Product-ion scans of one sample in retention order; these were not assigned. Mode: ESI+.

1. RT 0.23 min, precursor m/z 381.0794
381.0781 1000 / 185.0314 23 / 251.1152 17 / 211.1454 13

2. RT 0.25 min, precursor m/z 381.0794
381.0804 1000 / 110.0724 119 / 156.0748 76 / 255.1431 34 / 237.1336 34 / 156.0974 34 / 153.1021 26 / 226.1543 25 /
110.0333 24 / 352.1901 24

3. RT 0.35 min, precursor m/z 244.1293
116.0694 1000 / 226.1176 551 / 84.0465 313 / 181.0954 215 / 129.0643 196 / 227.1057 160 / 83.0607 134 / 200.1264 112 /
228.1055 84 / 180.1115 78

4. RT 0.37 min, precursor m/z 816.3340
132.1017 1000 / 474.2174 203 / 163.0603 173 / 325.1132 107 / 133.1052 63 / 86.0969 48 / 475.2203 46 / 145.0497 42 /
343.1235 22 / 164.0639 17

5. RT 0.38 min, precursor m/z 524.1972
165.0543 1000 / 182.0805 951 / 136.0757 855 / 147.0434 164 / 123.0435 149 / 166.0576 126 / 183.0853 76 / 137.0786 72 /
119.0488 65 / 184.0743 30

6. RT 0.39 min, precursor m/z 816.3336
132.1016 1000 / 474.2183 190 / 163.0597 160 / 325.1127 94 / 133.1046 60 / 475.2193 49 / 145.0488 41 / 86.0968 36 /
471.2559 26 / 343.1227 15

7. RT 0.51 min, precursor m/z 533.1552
362.0964 1000 / 353.0895 373 / 191.0377 306 / 272.0644 289 / 263.0593 159 / 281.0711 157 / 182.0345 148 / 279.0376 121 /
321.0484 119 / 200.0442 116

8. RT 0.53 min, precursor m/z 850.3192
166.0863 1000 / 120.0810 131 / 167.0888 100 / 511.1671 92 / 508.2027 58 / 163.0593 55 / 204.0883 36 / 325.1115 29 /
121.0828 17 / 145.0470 16

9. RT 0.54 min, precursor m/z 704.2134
365.1053 1000 / 362.0965 360 / 163.0592 103 / 353.0898 71 / 366.1107 54 / 145.0493 47 / 325.1118 42 / 363.0985 35 /
272.0665 30 / 281.0692 23

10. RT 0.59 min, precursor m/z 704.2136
365.1055 1000 / 362.0960 317 / 163.0600 124 / 366.1068 59 / 353.0911 56 / 325.1122 37 / 145.0490 37 / 272.0642 24 /
281.0715 22 / 363.1004 20

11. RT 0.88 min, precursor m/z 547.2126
188.0704 1000 / 205.0970 184 / 146.0597 109 / 189.0739 101 / 144.0816 37 / 159.0923 28 / 118.0676 22 / 206.1018 22 /
279.0383 21 / 147.0662 13

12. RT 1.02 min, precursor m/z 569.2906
229.1548 1000 / 245.1119 865 / 226.1191 518 / 116.0700 428 / 569.2936 381 / 325.1896 357 / 365.1100 306 / 197.1292 304 /
261.0275 214 / 470.2225 205

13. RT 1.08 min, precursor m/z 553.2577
307.1641 1000 / 279.0394 188 / 392.1922 151 / 213.1345 117 / 373.1955 116 / 355.1855 115 / 261.0322 87 / 535.2498 86 /
365.1078 81 / 350.0303 78

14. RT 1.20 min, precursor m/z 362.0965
347.0853 1000 / 279.0368 728 / 229.1262 537 / 284.0855 519 / 219.0198 504 / 186.9884 496 / 301.1433 455 / 164.0248 448 /
190.0686 448 / 105.0330 437

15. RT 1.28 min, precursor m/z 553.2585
307.1644 1000 / 355.1829 260 / 517.2426 258 / 230.1388 197 / 373.1926 178 / 229.1522 159 / 308.1682 144 / 392.1883 129 /
170.0812 99 / 365.1142 78

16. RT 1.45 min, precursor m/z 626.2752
623.0324 1000 / 624.0350 326 / 285.1447 150 / 541.0218 105 / 394.9730 91 / 303.1497 87 / 201.1193 78 / 116.0682 78 /
237.1213 69 / 229.1190 65

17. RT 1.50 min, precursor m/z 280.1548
197.1029 1000 / 214.1304 485 / 198.1074 124 / 127.0846 107 / 211.1535 91 / 138.0540 87 / 155.0811 86 / 116.0703 78 /
112.0876 72 / 172.1087 71

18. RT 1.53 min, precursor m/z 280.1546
197.1036 1000 / 214.1297 427 / 115.0860 122 / 138.0592 101 / 198.1069 82 / 172.1082 64 / 116.0722 59 / 112.0847 48 /
180.0739 40 / 140.0799 37

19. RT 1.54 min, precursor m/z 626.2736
623.0305 1000 / 624.0408 271 / 201.1248 205 / 541.0137 116 / 622.0383 105 / 159.1130 101 / 267.1348 98 / 476.9940 81 /
229.1114 81 / 428.2012 80

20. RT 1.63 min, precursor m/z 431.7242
217.1184 1000 / 314.1695 675 / 110.0693 243 / 375.1840 173 / 212.0960 159 / 408.1923 148 / 235.1218 147 / 162.0989 141 /
197.1015 133 / 299.1367 124

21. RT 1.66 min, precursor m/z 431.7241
314.1739 1000 / 217.1163 750 / 110.0722 528 / 408.1970 247 / 409.1995 149 / 167.1158 145 / 315.1672 130 / 367.1643 119 /
197.1083 118 / 212.1036 114

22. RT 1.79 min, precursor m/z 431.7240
217.1182 1000 / 314.1686 855 / 110.0722 223 / 408.1989 204 / 315.1796 178 / 162.1009 158 / 167.0817 156 / 339.1397 150 /
321.1364 131 / 375.1801 114

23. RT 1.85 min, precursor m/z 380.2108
136.0746 1000 / 175.1182 882 / 226.1199 741 / 269.1245 522 / 233.1269 493 / 268.1405 430 / 116.0696 340 / 198.1257 330 /
213.1211 274 / 227.1026 261

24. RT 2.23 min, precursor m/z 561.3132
136.0755 1000 / 283.1301 495 / 226.1554 381 / 356.7158 358 / 129.1029 340 / 487.7781 235 / 511.7752 221 / 137.0786 175 /
357.2229 173 / 488.2916 170

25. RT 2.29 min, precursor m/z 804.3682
203.1009 1000 / 804.3673 597 / 231.1253 293 / 366.1654 149 / 129.1019 140 / 110.0705 134 / 728.6544 108 / 245.0806 103 /
416.1873 103 / 561.5240 98

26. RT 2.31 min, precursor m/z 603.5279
203.1032 1000 / 110.0713 433 / 231.1242 248 / 382.1363 228 / 136.0753 223 / 267.1086 183 / 129.1032 165 / 239.1123 127 /
249.0980 110 / 240.0992 103

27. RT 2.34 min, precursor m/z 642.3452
642.3466 1000 / 211.1448 572 / 529.2616 545 / 268.1663 470 / 200.1044 408 / 197.1280 345 / 381.2511 303 / 262.1010 274 /
509.3088 262 / 333.1400 252

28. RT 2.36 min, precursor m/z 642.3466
211.1447 1000 / 642.3497 863 / 268.1656 677 / 529.2576 627 / 197.1291 481 / 381.2524 473 / 200.1020 408 / 310.2145 405 /
169.1344 372 / 333.1418 351

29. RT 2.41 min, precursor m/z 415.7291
233.1278 1000 / 400.2294 633 / 136.0746 568 / 226.1191 544 / 169.1346 371 / 200.1048 250 / 268.1393 224 / 201.0915 224 /
198.1229 219 / 357.1852 216

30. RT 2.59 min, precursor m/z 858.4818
858.4821 1000 / 383.2036 115 / 400.2295 34 / 175.1189 30 / 643.3190 29 / 660.3450 28 / 301.0729 22 / 226.1189 19 /
233.1287 19 / 340.1986 18

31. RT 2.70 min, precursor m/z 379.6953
239.1133 1000 / 136.0740 643 / 367.1741 565 / 116.0697 489 / 110.0701 292 / 266.1241 264 / 195.0858 237 / 166.0577 194 /
222.0869 175 / 332.1367 175

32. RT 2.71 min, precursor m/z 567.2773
136.0751 1000 / 221.0921 902 / 216.0985 340 / 246.1445 334 / 212.0911 330 / 229.1184 317 / 193.0966 309 / 256.0916 265 /
255.1089 257 / 304.1288 251

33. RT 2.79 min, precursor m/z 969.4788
969.4775 1000 / 691.3513 405 / 854.4155 364 / 578.2669 311 / 855.4200 203 / 692.3544 169 / 450.2079 162 / 579.2695 82 /
856.4184 68 / 657.3296 64

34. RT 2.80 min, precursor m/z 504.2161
329.1443 1000 / 504.2111 623 / 410.6713 507 / 351.1544 383 / 455.6891 356 / 432.6874 303 / 352.1458 242 / 205.1068 242 /
482.2062 230 / 482.7064 192

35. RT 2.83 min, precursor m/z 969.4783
969.4777 1000 / 691.3533 544 / 854.4180 534 / 578.2686 251 / 855.4192 212 / 692.3554 128 / 467.2406 108 / 110.0719 105 /
379.2073 96 / 856.4254 86

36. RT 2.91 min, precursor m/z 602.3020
226.1191 1000 / 345.1755 671 / 433.2039 377 / 403.2011 365 / 459.2240 364 / 328.1506 295 / 327.1638 279 / 198.1230 271 /
459.7278 262 / 277.1540 260

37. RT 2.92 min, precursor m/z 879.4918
879.4918 1000 / 535.3229 367 / 345.1762 329 / 226.1184 209 / 555.3132 136 / 536.3261 114 / 507.3282 106 / 436.2542 98 /
325.1866 95 / 422.2394 80

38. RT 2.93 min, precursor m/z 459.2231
408.6999 1000 / 385.6967 711 / 386.1942 620 / 400.1870 587 / 459.2220 416 / 336.6588 401 / 409.6909 382 / 336.1628 353 /
335.6690 337 / 409.2005 336

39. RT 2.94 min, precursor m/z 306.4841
224.1071 1000 / 295.1380 980 / 120.0792 898 / 163.0870 830 / 286.1302 771 / 288.1390 663 / 198.0837 654 / 272.1359 643 /
254.0817 615 / 279.1216 568

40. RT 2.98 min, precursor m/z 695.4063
372.1865 1000 / 695.4062 521 / 226.1179 420 / 373.1895 179 / 211.1436 164 / 355.1605 114 / 183.1485 85 / 275.1339 79 /
258.1078 70 / 257.1239 67

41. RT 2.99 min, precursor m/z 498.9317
136.0752 1000 / 217.1368 870 / 261.0916 579 / 169.1315 567 / 129.1016 427 / 233.0963 407 / 188.0728 293 / 226.1564 292 /
201.1246 253 / 245.1316 192

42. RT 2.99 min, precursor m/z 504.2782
226.1178 1000 / 183.1120 229 / 198.1231 226 / 200.1384 216 / 345.1763 190 / 183.1486 153 / 436.2526 141 / 230.1135 140 /
115.0861 135 / 227.1220 109

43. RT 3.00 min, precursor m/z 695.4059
372.1862 1000 / 226.1178 514 / 695.4052 447 / 211.1433 227 / 373.1891 178 / 355.1600 136 / 183.1483 120 / 258.1076 100 /
257.1238 99 / 275.1339 95

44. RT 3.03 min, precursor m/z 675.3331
336.1542 1000 / 233.1279 414 / 261.1229 229 / 239.1020 220 / 337.1572 194 / 199.1075 147 / 209.0914 120 / 227.1019 118 /
675.3330 92 / 181.0966 67

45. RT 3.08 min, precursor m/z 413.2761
183.1488 1000 / 211.1430 519 / 300.1915 397 / 203.1377 231 / 212.1482 65 / 184.1515 54 / 301.1942 53 / 413.2753 43 /
282.1807 27 / 324.2271 26

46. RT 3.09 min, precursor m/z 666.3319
226.1185 1000 / 345.1776 614 / 436.2557 342 / 198.1228 237 / 183.1498 164 / 408.2590 153 / 326.1733 148 / 660.3457 141 /
327.1703 129 / 230.1136 125

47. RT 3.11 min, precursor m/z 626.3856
626.3851 1000 / 197.1279 978 / 325.1862 688 / 169.1329 613 / 424.2546 465 / 313.1871 438 / 527.3177 347 / 396.2235 306 /
331.1965 290 / 495.2918 268

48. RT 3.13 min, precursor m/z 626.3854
626.3848 1000 / 197.1278 903 / 325.1859 646 / 169.1333 579 / 424.2539 412 / 313.1861 375 / 527.3159 352 / 331.1964 290 /
396.2226 262 / 495.2906 221

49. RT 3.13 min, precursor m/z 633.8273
226.1180 1000 / 345.1758 762 / 388.1635 412 / 260.1053 343 / 487.2324 216 / 230.1125 203 / 198.1236 197 / 436.2534 191 /
183.1485 136 / 227.1199 134

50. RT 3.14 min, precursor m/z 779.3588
519.2554 1000 / 226.1198 508 / 257.1224 493 / 258.1082 483 / 373.1869 483 / 275.1336 427 / 551.3154 358 / 217.1329 326 /
436.2520 316 / 520.2549 274

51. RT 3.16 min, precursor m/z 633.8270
226.1173 1000 / 345.1753 603 / 388.1631 350 / 260.1057 315 / 198.1222 228 / 487.2310 182 / 436.2542 176 / 230.1136 172 /
183.1482 142 / 227.1205 127

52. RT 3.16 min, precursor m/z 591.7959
400.2292 1000 / 213.1588 893 / 383.2025 714 / 330.6753 624 / 233.1275 520 / 249.1588 500 / 114.0909 469 / 198.1127 462 /
175.1183 366 / 216.1230 331

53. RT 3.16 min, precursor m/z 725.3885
723.3909 1000 / 226.1182 944 / 227.1020 664 / 725.3842 587 / 340.1857 475 / 198.1227 371 / 197.1281 345 / 600.2681 337 /
248.1597 300 / 692.3591 295

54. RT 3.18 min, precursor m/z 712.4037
233.1273 1000 / 171.1489 486 / 613.3344 462 / 414.2330 424 / 200.1021 378 / 261.1223 343 / 201.0855 338 / 218.1125 297 /
613.8370 283 / 325.1878 271

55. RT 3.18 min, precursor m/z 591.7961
400.2283 1000 / 213.1590 858 / 383.2021 788 / 233.1282 629 / 114.0912 537 / 249.1592 535 / 330.6755 510 / 198.1121 422 /
175.1178 318 / 241.1538 299

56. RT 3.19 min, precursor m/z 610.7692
469.7211 1000 / 470.2227 386 / 439.7019 375 / 461.2088 248 / 440.2052 189 / 369.6631 111 / 470.7246 96 / 369.1635 84 /
136.0747 74 / 440.7061 72

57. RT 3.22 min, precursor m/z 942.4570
942.4567 1000 / 618.2784 278 / 340.1854 132 / 664.3638 117 / 325.1860 102 / 227.1022 99 / 551.2807 81 / 619.2819 81 /
226.1177 72 / 795.4062 52

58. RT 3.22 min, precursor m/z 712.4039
233.1271 1000 / 613.3329 585 / 613.8372 508 / 200.1009 456 / 171.1494 454 / 218.1124 426 / 414.2340 397 / 261.1228 383 /
201.0869 356 / 325.1856 296

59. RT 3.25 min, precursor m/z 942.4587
942.4590 1000 / 618.2792 271 / 340.1851 131 / 664.3665 126 / 325.1870 108 / 226.1186 106 / 619.2797 92 / 227.1023 69 /
551.2797 69 / 471.2264 54

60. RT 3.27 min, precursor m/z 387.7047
136.0749 1000 / 183.1488 654 / 229.1169 547 / 201.1247 500 / 211.1449 169 / 326.1701 163 / 137.0808 157 / 233.1269 156 /
169.1309 115 / 202.1239 109

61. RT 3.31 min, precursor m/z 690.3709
226.1185 1000 / 345.1766 987 / 436.2551 265 / 600.3163 227 / 198.1236 185 / 257.1244 177 / 501.2490 169 / 346.1802 165 /
328.1510 144 / 230.1138 144

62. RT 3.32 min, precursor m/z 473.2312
169.1332 1000 / 466.7213 568 / 392.6866 385 / 217.1377 362 / 467.2214 314 / 401.2001 289 / 337.1687 286 / 393.1891 249 /
392.1936 243 / 458.2062 206

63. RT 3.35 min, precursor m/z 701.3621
226.1195 1000 / 345.1766 931 / 217.1360 433 / 600.3157 284 / 169.1324 283 / 257.1248 204 / 328.1501 193 / 373.1916 181 /
367.1554 179 / 346.1807 171

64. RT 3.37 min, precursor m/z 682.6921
136.0750 1000 / 226.1180 978 / 227.1027 846 / 340.1863 706 / 283.1278 547 / 226.1541 351 / 197.1278 341 / 198.1242 323 /
199.1071 313 / 600.2696 281

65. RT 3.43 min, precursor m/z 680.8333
410.1738 1000 / 201.1060 827 / 229.0998 778 / 136.0744 571 / 313.1187 521 / 261.1229 400 / 153.1016 398 / 202.1116 291 /
411.1758 253 / 360.1898 227

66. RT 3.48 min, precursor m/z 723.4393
379.1975 1000 / 351.2025 891 / 478.2664 711 / 723.4391 614 / 608.3756 603 / 495.2912 501 / 705.4268 446 / 477.2810 394 /
378.2120 368 / 590.3644 300

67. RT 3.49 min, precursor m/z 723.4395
351.2023 1000 / 379.1974 977 / 478.2670 667 / 608.3765 619 / 723.4395 554 / 495.2916 483 / 477.2811 433 / 378.2129 429 /
705.4276 411 / 396.2237 307

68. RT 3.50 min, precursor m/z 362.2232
208.1077 1000 / 279.1461 578 / 116.0705 408 / 350.2186 373 / 180.1127 329 / 209.0923 327 / 181.0978 280 / 169.0966 275 /
280.1300 240 / 351.2046 206

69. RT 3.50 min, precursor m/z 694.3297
136.0757 1000 / 341.1447 850 / 226.1162 534 / 299.1371 505 / 212.0986 501 / 261.1219 488 / 281.1236 487 / 561.2626 478 /
197.1283 375 / 462.1968 361

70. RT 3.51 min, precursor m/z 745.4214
745.4205 1000 / 728.4006 138 / 727.4086 127 / 648.3679 64 / 729.4009 52 / 602.3646 23 / 649.3680 17 / 157.1349 12 /
603.3591 12 / 535.2858 11

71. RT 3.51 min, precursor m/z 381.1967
253.1251 1000 / 309.6672 669 / 262.1302 327 / 310.1717 232 / 217.0973 205 / 244.1186 189 / 381.1983 132 / 226.1014 129 /
213.0990 114 / 317.1648 105

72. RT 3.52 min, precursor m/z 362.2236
208.1080 1000 / 116.0702 537 / 279.1461 412 / 180.1129 370 / 209.0942 363 / 181.0979 313 / 350.2186 284 / 169.0965 280 /
351.2040 205 / 280.1352 160

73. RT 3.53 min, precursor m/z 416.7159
345.1862 1000 / 416.7130 577 / 345.6859 423 / 280.1339 391 / 239.1127 357 / 289.1467 344 / 253.1192 320 / 368.1876 267 /
317.1651 247 / 302.1493 237

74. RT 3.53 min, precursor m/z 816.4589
816.4587 1000 / 719.4067 29 / 673.4099 19 / 720.4089 14 / 701.3954 13 / 226.1178 10 / 674.4000 10 / 617.3548 8 /
560.3168 8 / 199.1443 7

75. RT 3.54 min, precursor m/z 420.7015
136.0754 1000 / 169.0965 648 / 233.1281 490 / 141.1018 388 / 261.1247 332 / 332.1603 259 / 165.0547 226 / 123.0431 193 /
314.1491 125 / 147.0435 118

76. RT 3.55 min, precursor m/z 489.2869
245.1131 1000 / 226.1189 495 / 171.1491 494 / 199.1442 366 / 169.1329 289 / 197.1287 226 / 198.1259 205 / 211.1429 172 /
115.0864 132 / 310.2117 125

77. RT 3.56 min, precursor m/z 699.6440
199.1441 1000 / 226.1186 783 / 171.1490 750 / 227.1037 607 / 211.1442 498 / 169.1331 445 / 340.1862 414 / 183.1496 352 /
198.1236 337 / 197.1294 261

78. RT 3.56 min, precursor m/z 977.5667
470.2247 1000 / 226.1187 505 / 977.5682 487 / 245.1136 464 / 666.3458 394 / 471.2270 216 / 422.2403 157 / 667.3496 145 /
409.2820 126 / 508.3491 120

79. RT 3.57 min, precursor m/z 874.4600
730.3503 1000 / 730.8491 711 / 731.3524 430 / 414.2356 328 / 613.8404 262 / 613.3365 228 / 297.1828 194 / 213.1610 187 /
233.1272 184 / 733.3560 170

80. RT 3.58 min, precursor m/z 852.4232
345.1768 1000 / 226.1182 491 / 436.2550 275 / 346.1795 142 / 726.3478 133 / 327.1674 97 / 627.2818 94 / 642.3269 86 /
183.1487 80 / 328.1524 80

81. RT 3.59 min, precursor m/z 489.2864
245.1129 1000 / 226.1181 691 / 171.1475 634 / 199.1429 546 / 169.1324 378 / 198.1249 261 / 115.0860 242 / 197.1275 238 /
211.1440 223 / 246.1140 174

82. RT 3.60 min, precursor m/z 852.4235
345.1763 1000 / 226.1182 592 / 436.2552 264 / 346.1783 180 / 726.3524 116 / 627.2825 100 / 708.3364 83 / 328.1515 80 /
183.1498 76 / 437.2559 73

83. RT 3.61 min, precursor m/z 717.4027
213.1228 1000 / 270.1808 986 / 171.1129 954 / 226.1184 763 / 227.1018 446 / 143.1179 364 / 340.1837 341 / 169.1328 304 /
197.1275 277 / 217.1342 252

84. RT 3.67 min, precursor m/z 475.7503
201.1234 1000 / 110.0711 387 / 251.1499 244 / 223.1542 162 / 244.0926 149 / 365.1931 146 / 156.1015 130 / 466.2398 114 /
183.1130 96 / 141.1010 92

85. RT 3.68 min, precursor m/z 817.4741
606.3285 1000 / 183.1487 800 / 660.3463 750 / 606.8309 632 / 310.2119 601 / 711.3974 557 / 226.1185 511 / 213.1596 463 /
711.8986 461 / 354.1773 451

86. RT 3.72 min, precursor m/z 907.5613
792.4974 1000 / 679.4135 917 / 367.2328 751 / 580.3447 680 / 907.5624 660 / 480.3174 604 / 268.1655 544 / 793.5002 438 /
313.1871 381 / 680.4160 365

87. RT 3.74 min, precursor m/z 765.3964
226.1188 1000 / 634.3477 490 / 634.8492 373 / 339.2015 320 / 244.0925 257 / 488.2147 242 / 601.2971 234 / 120.0799 196 /
235.1088 164 / 198.1241 160

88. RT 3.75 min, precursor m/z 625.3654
622.0288 1000 / 623.0303 333 / 171.1490 243 / 199.1434 217 / 226.1182 191 / 443.2975 171 / 169.1346 156 / 540.0060 150 /
197.1277 131 / 227.1029 91

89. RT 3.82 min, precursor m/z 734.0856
354.1729 1000 / 226.1158 893 / 453.2415 878 / 213.1569 832 / 185.1620 769 / 200.1004 716 / 552.3089 628 / 183.1473 625 /
201.0850 625 / 218.1109 474

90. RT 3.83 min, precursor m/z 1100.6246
1100.6227 1000 / 414.2296 825 / 310.2086 566 / 994.5449 403 / 889.4843 387 / 183.1469 351 / 552.3066 349 / 888.9797 341 /
453.2412 325 / 354.1737 297

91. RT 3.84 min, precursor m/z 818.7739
199.1414 1000 / 226.1156 681 / 171.1470 608 / 169.1315 353 / 227.1004 271 / 197.1260 245 / 198.1221 223 / 312.2234 214 /
136.0739 212 / 340.1819 177

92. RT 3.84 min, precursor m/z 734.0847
354.1730 1000 / 226.1163 836 / 453.2397 704 / 185.1625 674 / 200.1010 604 / 213.1567 531 / 552.3132 528 / 201.0846 522 /
183.1470 521 / 414.2291 363

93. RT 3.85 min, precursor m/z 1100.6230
1100.6223 1000 / 414.2289 961 / 310.2094 598 / 453.2410 544 / 552.3074 412 / 211.1411 405 / 183.1468 401 / 888.9791 353 /
213.1573 348 / 994.5490 344

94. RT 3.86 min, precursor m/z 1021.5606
268.1640 1000 / 367.2295 988 / 480.3132 739 / 313.1826 698 / 580.3369 692 / 792.4860 602 / 1021.5609 515 / 169.0974 444 /
679.4092 414 / 226.1167 356

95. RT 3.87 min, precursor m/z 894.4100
217.1326 1000 / 725.6607 950 / 725.3257 928 / 235.1432 846 / 245.1264 790 / 807.0303 784 / 725.9943 772 / 806.7006 545 /
807.3688 498 / 136.0752 444

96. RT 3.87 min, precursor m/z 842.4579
270.1797 1000 / 171.1120 734 / 226.1174 524 / 169.1324 162 / 143.1177 161 / 271.1826 159 / 383.2610 154 / 227.1020 122 /
198.1246 115 / 740.4272 103

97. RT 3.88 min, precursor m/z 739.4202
244.1286 1000 / 453.2423 300 / 226.1163 274 / 354.1756 270 / 227.1015 220 / 147.0765 203 / 552.3075 187 / 504.2414 145 /
213.1573 137 / 245.1306 123

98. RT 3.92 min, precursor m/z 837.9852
199.1457 1000 / 244.1676 614 / 226.1205 588 / 687.3873 568 / 171.1503 484 / 584.3123 477 / 687.8875 428 / 682.3737 359 /
169.1349 338 / 584.8131 294

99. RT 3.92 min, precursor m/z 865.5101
372.1906 1000 / 226.1207 493 / 369.1952 224 / 387.2058 199 / 300.1729 193 / 373.1933 178 / 355.1648 161 / 468.2650 138 /
272.1790 108 / 141.1036 106

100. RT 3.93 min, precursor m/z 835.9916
199.1457 1000 / 687.3872 848 / 687.8887 753 / 244.1672 713 / 226.1205 618 / 584.3113 556 / 171.1503 452 / 682.3726 417 /
584.8129 362 / 312.2305 295

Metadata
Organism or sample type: Homo sapiens
Instrument: maXis
Clinical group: healthy
Extract: methanol-water (4:1)
Method: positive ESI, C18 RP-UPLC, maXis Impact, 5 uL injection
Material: breast milk
MassIVE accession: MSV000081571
